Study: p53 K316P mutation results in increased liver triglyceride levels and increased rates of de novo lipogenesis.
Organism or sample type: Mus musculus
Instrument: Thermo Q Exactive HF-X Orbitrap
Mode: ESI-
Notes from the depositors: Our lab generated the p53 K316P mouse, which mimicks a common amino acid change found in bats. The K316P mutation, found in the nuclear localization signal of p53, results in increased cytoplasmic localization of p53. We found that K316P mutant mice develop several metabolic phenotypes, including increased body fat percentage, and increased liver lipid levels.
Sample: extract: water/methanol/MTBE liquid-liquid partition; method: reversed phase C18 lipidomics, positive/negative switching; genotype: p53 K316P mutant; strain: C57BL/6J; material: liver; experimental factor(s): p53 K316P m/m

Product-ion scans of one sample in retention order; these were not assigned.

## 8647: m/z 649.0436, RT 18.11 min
strong, over 50%: 649.0441 | medium, 15 to 50%: 61.0029, 435.0188 | weak, up to 15%: 61.0089, 98.8944, 115.1165

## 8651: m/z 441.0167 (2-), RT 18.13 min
strong, over 50%: 441.0159 | medium, 15 to 50%: 215.6655 | weak, up to 15%: 50.3708, 60.8316, 72.0948, 76.1426, 113.8256, 143.4321, 339.3371, 433.4388

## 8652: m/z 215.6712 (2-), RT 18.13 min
strong, over 50%: 125.8721 | medium, 15 to 50%: 61.0081, 157.8622, 166.9911, 194.9872 | weak, up to 15%: 53.6140, 68.3182, 102.3253, 122.8932, 191.2358

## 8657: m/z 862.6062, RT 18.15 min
strong, over 50%: 218.8409 | medium, 15 to 50%: 95.9944, 206.9728, 213.0135, 253.1304, 402.6587, 458.4285

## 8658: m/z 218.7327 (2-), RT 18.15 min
strong, over 50%: 198.9820 | medium, 15 to 50%: 60.7064, 60.8290, 61.6287, 63.4773, 154.9922, 157.5173, 170.9870, 178.9914, 190.9876

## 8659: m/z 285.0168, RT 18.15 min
strong, over 50%: 257.0216 | weak, up to 15%: 56.9849, 150.1944, 216.9893, 244.9839, 264.9901

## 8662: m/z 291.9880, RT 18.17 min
strong, over 50%: 228.0254, 291.9874 | weak, up to 15%: 77.9643, 144.0193, 173.1010, 228.0010

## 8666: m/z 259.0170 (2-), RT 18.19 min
strong, over 50%: 259.0172 | medium, 15 to 50%: 213.0140 | weak, up to 15%: 143.0105, 163.0163, 192.9879, 211.0164, 218.8342, 218.9866, 231.0260, 239.0134

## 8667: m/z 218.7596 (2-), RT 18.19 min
strong, over 50%: 198.9822 | medium, 15 to 50%: 51.2694, 53.8239, 60.6536, 91.5878, 103.7209, 154.9919, 170.9872, 190.9890, 199.0003

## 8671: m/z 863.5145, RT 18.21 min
strong, over 50%: 61.0031, 213.0131, 302.2333 | medium, 15 to 50%: 100.0436, 170.2177, 518.8527, 736.1312, 756.4843

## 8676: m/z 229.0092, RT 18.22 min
strong, over 50%: 229.0091

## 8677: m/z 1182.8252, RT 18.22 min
strong, over 50%: 217.9501 | medium, 15 to 50%: 103.1300, 158.8348, 576.1584

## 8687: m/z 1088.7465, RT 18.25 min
strong, over 50%: 143.1184, 155.0820, 186.1237, 197.1292, 256.2036, 508.3449, 893.6271, 1088.7404 | medium, 15 to 50%: 169.0987, 852.0851

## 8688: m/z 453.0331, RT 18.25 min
strong, over 50%: 453.0337 | medium, 15 to 50%: 143.0101, 213.0148 | weak, up to 15%: 51.9760, 61.0054, 61.0083, 228.0592, 228.8093

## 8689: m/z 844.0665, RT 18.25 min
strong, over 50%: 61.0029, 313.1071 | medium, 15 to 50%: 174.0141, 210.2092, 296.0596, 553.4332

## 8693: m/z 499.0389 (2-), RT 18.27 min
strong, over 50%: 215.2755, 453.0316 | medium, 15 to 50%: 60.8810, 74.6838, 173.3759, 215.3020, 216.6133, 302.2360

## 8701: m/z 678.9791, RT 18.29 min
strong, over 50%: 166.9919 | medium, 15 to 50%: 61.0033, 83.0038, 83.0575, 112.9837, 133.8990, 153.1564, 298.1322, 678.9851

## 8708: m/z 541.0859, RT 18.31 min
strong, over 50%: 213.0139, 497.0956 | medium, 15 to 50%: 61.0073 | weak, up to 15%: 195.0231, 278.1730, 281.8462, 389.3530

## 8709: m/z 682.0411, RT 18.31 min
strong, over 50%: 453.0349 | medium, 15 to 50%: 57.9531, 80.9493, 121.8552, 192.1469, 213.0132, 328.1237, 564.3463, 585.9196, 682.0481

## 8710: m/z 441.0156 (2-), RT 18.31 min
strong, over 50%: 441.0161 | weak, up to 15%: 56.9880, 61.0049, 61.0079, 121.7052, 192.5436, 197.1562, 269.2951, 302.1881, 369.9807

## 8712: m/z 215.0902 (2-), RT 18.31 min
strong, over 50%: 125.8724 | medium, 15 to 50%: 61.2978, 122.8933, 157.8626, 166.9924, 186.8970, 194.9870, 218.9291 | weak, up to 15%: 73.5952

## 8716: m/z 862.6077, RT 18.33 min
strong, over 50%: 213.0132, 218.9370 | medium, 15 to 50%: 85.8966, 111.1454, 119.9071, 136.8743, 139.9860, 218.7945, 436.3989

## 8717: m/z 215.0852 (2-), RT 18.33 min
strong, over 50%: 122.8932, 125.8723 | medium, 15 to 50%: 66.0503, 75.2134, 93.6607, 145.5247, 166.9917, 186.8974, 194.9870, 218.9220

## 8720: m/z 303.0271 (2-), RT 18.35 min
strong, over 50%: 257.0220 | medium, 15 to 50%: 60.7193, 216.9892, 217.1467, 282.9785 | weak, up to 15%: 58.9794, 160.1656, 231.4548, 254.9874, 269.8946

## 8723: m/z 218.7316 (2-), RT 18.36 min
strong, over 50%: 60.7115, 132.9904, 170.9863, 178.9929, 198.9810, 198.9994 | medium, 15 to 50%: 51.0613, 55.1840, 93.4336, 178.7264

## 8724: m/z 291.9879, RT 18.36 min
strong, over 50%: 228.0254, 291.9876 | weak, up to 15%: 57.2136, 60.7064, 64.2233, 64.3717, 156.6446, 172.9709, 217.4301, 244.7155

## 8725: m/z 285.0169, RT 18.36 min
strong, over 50%: 257.0223 | weak, up to 15%: 58.9377, 206.1315, 216.9891, 244.9833, 264.9905

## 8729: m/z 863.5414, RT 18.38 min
strong, over 50%: 61.0047, 213.0141 | medium, 15 to 50%: 61.0007, 101.9515, 125.0130, 161.9590, 629.9574

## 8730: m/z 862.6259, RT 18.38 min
strong, over 50%: 61.0034, 89.8744, 213.0138, 302.2375, 703.1691 | medium, 15 to 50%: 793.3785

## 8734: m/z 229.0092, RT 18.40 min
strong, over 50%: 229.0092

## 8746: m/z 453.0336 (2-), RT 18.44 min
strong, over 50%: 453.0333 | medium, 15 to 50%: 143.0103, 213.0146, 215.5764, 215.5815 | weak, up to 15%: 60.8403, 61.0048, 61.0077, 215.6091, 302.2383

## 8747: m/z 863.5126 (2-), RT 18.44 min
strong, over 50%: 214.9385 | medium, 15 to 50%: 60.9590, 60.9621, 213.0147 | weak, up to 15%: 85.9670, 107.0961, 184.0726, 191.0821, 214.9167, 251.3884

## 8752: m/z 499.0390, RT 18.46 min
strong, over 50%: 218.8465, 453.0334 | medium, 15 to 50%: 81.9249, 92.0406, 118.0180, 128.8695, 143.0096, 253.7546, 353.6873

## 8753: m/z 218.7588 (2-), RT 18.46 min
strong, over 50%: 198.9811 | medium, 15 to 50%: 50.9912, 60.6535, 68.7919, 120.7477, 132.9895, 154.9921, 178.9932, 198.9999, 225.7072

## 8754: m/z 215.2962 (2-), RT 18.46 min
strong, over 50%: 125.8720, 194.9865 | medium, 15 to 50%: 122.8931, 128.9951, 157.8617, 166.9923, 186.8968, 195.0056, 218.9155, 218.9388

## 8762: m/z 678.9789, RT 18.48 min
strong, over 50%: 166.9918 | medium, 15 to 50%: 61.0022, 314.9868, 410.9744, 415.8485, 603.4070, 654.4713

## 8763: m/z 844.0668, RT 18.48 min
strong, over 50%: 61.0032, 64.2437, 440.2221 | medium, 15 to 50%: 79.6338, 114.1913, 158.7579, 317.5997, 547.1250

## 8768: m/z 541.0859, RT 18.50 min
strong, over 50%: 213.0143, 497.0957 | medium, 15 to 50%: 61.0062, 302.2385 | weak, up to 15%: 113.0972, 128.1513, 372.0207, 459.8754, 528.5273

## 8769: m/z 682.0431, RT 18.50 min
strong, over 50%: 61.0036, 302.2303, 453.0351, 682.0388 | medium, 15 to 50%: 98.8836, 211.2022, 442.8592, 507.6696

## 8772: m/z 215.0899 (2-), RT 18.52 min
strong, over 50%: 122.8929, 125.8723, 166.9916, 186.8969, 194.9865 | medium, 15 to 50%: 61.0043, 68.9178, 99.5959, 157.8616, 195.0052

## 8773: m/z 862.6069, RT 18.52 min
strong, over 50%: 61.0016, 213.0144 | medium, 15 to 50%: 61.0049, 79.9875, 89.0759, 116.9167, 202.2160, 418.1559, 567.5825, 650.9695

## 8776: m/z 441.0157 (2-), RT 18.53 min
strong, over 50%: 441.0161 | weak, up to 15%: 54.7337, 61.0045, 61.0075, 61.9985, 74.7690, 108.6133, 138.0179, 177.1735

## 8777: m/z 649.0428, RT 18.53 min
strong, over 50%: 649.0419 | medium, 15 to 50%: 61.0032, 228.0888, 435.0177 | weak, up to 15%: 61.0003, 124.1176, 126.0464, 575.4922

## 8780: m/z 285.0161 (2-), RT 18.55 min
strong, over 50%: 257.0211 | medium, 15 to 50%: 217.4354, 264.9895 | weak, up to 15%: 98.0679, 124.2775, 151.8199, 168.7249, 213.6415, 217.4103, 273.5381

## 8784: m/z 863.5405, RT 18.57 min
strong, over 50%: 61.0022, 213.0149 | medium, 15 to 50%: 64.0958, 103.0211, 236.7656, 456.7878, 780.9497

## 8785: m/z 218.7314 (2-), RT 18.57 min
strong, over 50%: 60.7112, 190.9877, 198.9821 | medium, 15 to 50%: 58.9019, 89.0235, 95.6860, 130.1163, 132.9884, 149.5334, 170.9872

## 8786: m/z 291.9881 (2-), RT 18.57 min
strong, over 50%: 228.0251, 291.9873 | weak, up to 15%: 59.2970, 78.1139, 123.1404, 143.4513, 163.1793, 212.9054, 217.3250, 255.0770

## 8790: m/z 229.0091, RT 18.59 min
strong, over 50%: 229.0090

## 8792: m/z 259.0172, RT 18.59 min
strong, over 50%: 259.0171 | medium, 15 to 50%: 213.0140 | weak, up to 15%: 143.0108, 154.9925, 163.0170, 192.9892, 211.0150, 217.9636, 221.8422, 239.0140

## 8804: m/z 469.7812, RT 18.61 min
strong, over 50%: 216.4989 | medium, 15 to 50%: 57.5984, 60.7607, 71.2301, 165.7742, 368.9775

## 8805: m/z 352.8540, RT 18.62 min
strong, over 50%: 215.1146 | medium, 15 to 50%: 60.9148, 60.9179, 96.9591 | weak, up to 15%: 119.0171, 252.9195, 253.7385, 266.9847, 350.3092

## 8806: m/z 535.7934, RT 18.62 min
strong, over 50%: 215.1052 | medium, 15 to 50%: 60.9153 | weak, up to 15%: 165.1801, 184.9965, 202.2216, 210.2118, 218.9376

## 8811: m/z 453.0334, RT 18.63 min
strong, over 50%: 213.0142, 215.1038, 453.0341 | medium, 15 to 50%: 60.9198, 143.0111 | weak, up to 15%: 104.9569, 215.0788, 302.2350, 373.8745, 374.9947

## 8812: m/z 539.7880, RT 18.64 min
strong, over 50%: 214.9496 | medium, 15 to 50%: 60.9585, 60.9615, 164.0695, 213.0125, 214.9245, 302.2355, 434.1237, 496.1001 | weak, up to 15%: 51.9657

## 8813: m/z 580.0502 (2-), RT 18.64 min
strong, over 50%: 580.0499 | medium, 15 to 50%: 214.9370 | weak, up to 15%: 51.4570, 60.9569, 118.6316, 302.2382, 312.8387, 367.0357, 496.2077, 574.9872

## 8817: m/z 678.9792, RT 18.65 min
strong, over 50%: 166.9917 | medium, 15 to 50%: 60.9422, 77.9169, 96.0838, 218.9358, 314.9874, 381.9171, 495.0253, 576.3251

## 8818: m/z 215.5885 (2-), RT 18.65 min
strong, over 50%: 125.8723 | medium, 15 to 50%: 60.6515, 122.8934, 126.8800, 153.1277, 157.8621, 186.8971, 194.9867, 218.9077, 218.9269

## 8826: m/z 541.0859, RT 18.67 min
strong, over 50%: 213.0137, 215.0816, 497.0952 | medium, 15 to 50%: 60.9201 | weak, up to 15%: 103.0875, 195.0240

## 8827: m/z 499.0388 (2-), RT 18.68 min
strong, over 50%: 453.0323 | medium, 15 to 50%: 55.5686, 96.9685, 97.2418, 138.8256, 203.1124, 217.3199, 258.6378, 266.9611 | weak, up to 15%: 103.7175

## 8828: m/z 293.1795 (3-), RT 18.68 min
strong, over 50%: 293.1794 | medium, 15 to 50%: 96.9590 | weak, up to 15%: 125.7298, 135.2085, 193.1600, 217.2877, 217.3122, 229.0289, 252.9910, 812.7268

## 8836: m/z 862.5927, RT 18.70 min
strong, over 50%: 61.0029, 213.0139 | medium, 15 to 50%: 201.9235, 245.2456

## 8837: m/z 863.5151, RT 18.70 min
strong, over 50%: 61.0031, 213.0127, 302.2381 | medium, 15 to 50%: 61.0000, 260.2787, 415.9936, 472.2058, 605.2199, 660.1064, 703.6035

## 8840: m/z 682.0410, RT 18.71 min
strong, over 50%: 213.0145, 453.0340, 682.0408 | medium, 15 to 50%: 236.9961

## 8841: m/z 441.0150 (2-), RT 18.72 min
strong, over 50%: 441.0156 | weak, up to 15%: 61.0033, 61.0064, 114.2573, 144.7496, 155.1592, 175.9874, 228.2288, 235.6401, 299.5654

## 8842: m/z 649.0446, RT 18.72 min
strong, over 50%: 649.0476 | medium, 15 to 50%: 61.0005, 302.2399, 435.0217 | weak, up to 15%: 61.0036, 62.0087, 89.8959, 371.6916

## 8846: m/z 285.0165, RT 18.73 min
strong, over 50%: 257.0211 | medium, 15 to 50%: 264.9887 | weak, up to 15%: 198.9991

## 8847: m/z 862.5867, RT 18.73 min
strong, over 50%: 172.9056, 173.0046, 213.0131, 217.0461 | medium, 15 to 50%: 708.2903

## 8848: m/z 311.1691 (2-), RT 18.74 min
strong, over 50%: 311.1687 | weak, up to 15%: 60.7253, 79.5213, 86.0801, 136.9089, 179.9717, 183.0112, 217.0125, 217.0368, 290.9874

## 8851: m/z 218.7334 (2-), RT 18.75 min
strong, over 50%: 61.0084, 198.9819 | medium, 15 to 50%: 61.0054, 89.0237, 142.5229, 154.9924, 158.9909, 170.9881, 178.9937, 190.9878

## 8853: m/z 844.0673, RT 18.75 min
strong, over 50%: 61.0009, 61.0040, 133.8707, 186.8485, 306.7014, 307.6829

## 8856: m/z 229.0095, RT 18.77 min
strong, over 50%: 229.0094

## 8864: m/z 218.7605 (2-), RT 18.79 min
strong, over 50%: 170.9880, 190.9878, 198.9818 | medium, 15 to 50%: 60.6827, 87.9029, 89.0235, 91.4111, 178.9921, 228.7196, 229.6989

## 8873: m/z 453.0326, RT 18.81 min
strong, over 50%: 453.0341 | medium, 15 to 50%: 143.0102, 213.0134, 214.9274, 214.9531 | weak, up to 15%: 60.9605, 302.1887, 314.1029

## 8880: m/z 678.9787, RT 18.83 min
strong, over 50%: 166.9919 | medium, 15 to 50%: 110.1333, 112.9194, 218.9335, 289.3402, 663.7104

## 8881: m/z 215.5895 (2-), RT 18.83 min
strong, over 50%: 125.8725 | medium, 15 to 50%: 60.6515, 122.8928, 157.8623, 186.8976, 194.9871, 218.9034, 218.9244 | weak, up to 15%: 166.9929, 205.7630

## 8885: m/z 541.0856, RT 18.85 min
strong, over 50%: 213.0137, 497.0948 | medium, 15 to 50%: 183.8617, 302.2414 | weak, up to 15%: 78.0626, 97.8695, 97.8765, 111.8615

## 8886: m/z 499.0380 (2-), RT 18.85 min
strong, over 50%: 217.3100, 453.0330 | medium, 15 to 50%: 54.7314, 58.3981, 59.1632, 89.7180, 133.8178, 147.1513, 183.0623, 213.0152

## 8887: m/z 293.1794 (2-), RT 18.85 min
strong, over 50%: 96.9589, 293.1794 | weak, up to 15%: 92.9944, 138.6939, 193.1594, 217.2877, 217.3124, 229.0280, 279.3781, 314.0825

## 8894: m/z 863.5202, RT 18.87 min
strong, over 50%: 61.0014, 213.0132 | medium, 15 to 50%: 87.0583, 96.9510, 198.9160, 252.0559, 309.2940, 392.0701, 490.5450, 527.8058

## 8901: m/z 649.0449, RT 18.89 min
strong, over 50%: 649.0457 | weak, up to 15%: 58.9367, 122.9254, 214.7806, 274.9481, 367.1205, 367.1718, 370.0764, 435.0146, 552.4558

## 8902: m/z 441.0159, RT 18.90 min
strong, over 50%: 441.0177 | weak, up to 15%: 61.0032, 61.0062, 302.2365

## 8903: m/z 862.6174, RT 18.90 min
strong, over 50%: 61.0031, 213.0140, 660.4254 | medium, 15 to 50%: 100.9259, 136.8998

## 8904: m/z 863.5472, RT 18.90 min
strong, over 50%: 61.0057, 213.0144 | medium, 15 to 50%: 61.0027, 87.0592

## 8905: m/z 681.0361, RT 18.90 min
strong, over 50%: 61.0005, 61.0034, 69.0399, 71.9742, 134.8484, 179.1189, 452.0385 | medium, 15 to 50%: 60.9048

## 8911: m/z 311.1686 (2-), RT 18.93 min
strong, over 50%: 311.1689 | weak, up to 15%: 60.7248, 67.2642, 136.9086, 174.9560, 183.0113, 217.0342, 265.3080, 282.8759, 290.9866

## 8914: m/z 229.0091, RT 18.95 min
strong, over 50%: 229.0090

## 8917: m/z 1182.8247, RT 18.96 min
strong, over 50%: 143.1178, 197.1291, 217.9001, 217.9234, 406.7429, 603.1070, 668.8105, 818.1542, 836.4851 | medium, 15 to 50%: 102.8777

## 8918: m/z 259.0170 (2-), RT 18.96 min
strong, over 50%: 259.0173 | medium, 15 to 50%: 213.0140 | weak, up to 15%: 60.6836, 143.0104, 163.0175, 192.9889, 211.0159, 217.9042, 239.0131, 257.0044

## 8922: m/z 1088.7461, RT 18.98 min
strong, over 50%: 155.0813, 197.1288, 217.9734, 893.6192 | medium, 15 to 50%: 143.1181, 186.1244, 224.1754, 256.2036, 849.4389, 866.4837

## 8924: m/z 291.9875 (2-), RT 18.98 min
strong, over 50%: 228.0250, 291.9873 | weak, up to 15%: 60.7071, 78.5869, 98.5885, 103.9094, 159.5388, 204.2139, 217.3135

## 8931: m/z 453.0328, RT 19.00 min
strong, over 50%: 213.0138, 453.0342 | medium, 15 to 50%: 143.0104 | weak, up to 15%: 84.9153, 243.0417, 287.1864, 364.9845

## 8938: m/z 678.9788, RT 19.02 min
strong, over 50%: 166.9918, 218.9339 | medium, 15 to 50%: 137.9052, 200.2052, 231.2691, 271.1888, 375.2508, 551.6781

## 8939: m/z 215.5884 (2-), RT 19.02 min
strong, over 50%: 125.8720 | medium, 15 to 50%: 61.0042, 122.8928, 136.3817, 157.8626, 194.9868 | weak, up to 15%: 61.0013, 166.9916, 186.8969, 218.9097

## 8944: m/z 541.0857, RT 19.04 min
strong, over 50%: 213.0136, 215.0697, 497.0952 | medium, 15 to 50%: 60.9166, 215.0976, 259.0194, 302.1944 | weak, up to 15%: 127.1336, 406.8696

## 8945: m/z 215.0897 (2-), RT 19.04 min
strong, over 50%: 122.8932, 125.8720, 166.9919, 186.8968 | medium, 15 to 50%: 61.0020, 61.0050, 157.8626, 172.9812, 178.9161, 194.9871

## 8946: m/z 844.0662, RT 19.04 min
strong, over 50%: 215.2939 | medium, 15 to 50%: 70.1205, 124.8758, 161.2725, 277.7416 | weak, up to 15%: 84.3208, 171.9851, 174.5040

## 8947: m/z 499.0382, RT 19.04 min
strong, over 50%: 453.0331 | medium, 15 to 50%: 77.1072, 94.8688, 213.0125, 302.1934, 338.9307

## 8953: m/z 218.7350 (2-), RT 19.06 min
strong, over 50%: 60.7046, 132.9896, 170.9869, 178.9931, 190.9894, 198.9822, 198.9994 | medium, 15 to 50%: 53.3383, 130.8268, 204.0839

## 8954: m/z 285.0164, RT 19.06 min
strong, over 50%: 257.0213 | medium, 15 to 50%: 264.9897 | weak, up to 15%: 50.0254, 216.9899, 233.0591, 244.9845

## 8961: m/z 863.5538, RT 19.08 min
strong, over 50%: 61.0022, 213.0138, 219.9066, 241.9719, 273.7787, 574.7766, 725.0771, 727.6159, 787.7419 | medium, 15 to 50%: 438.2222
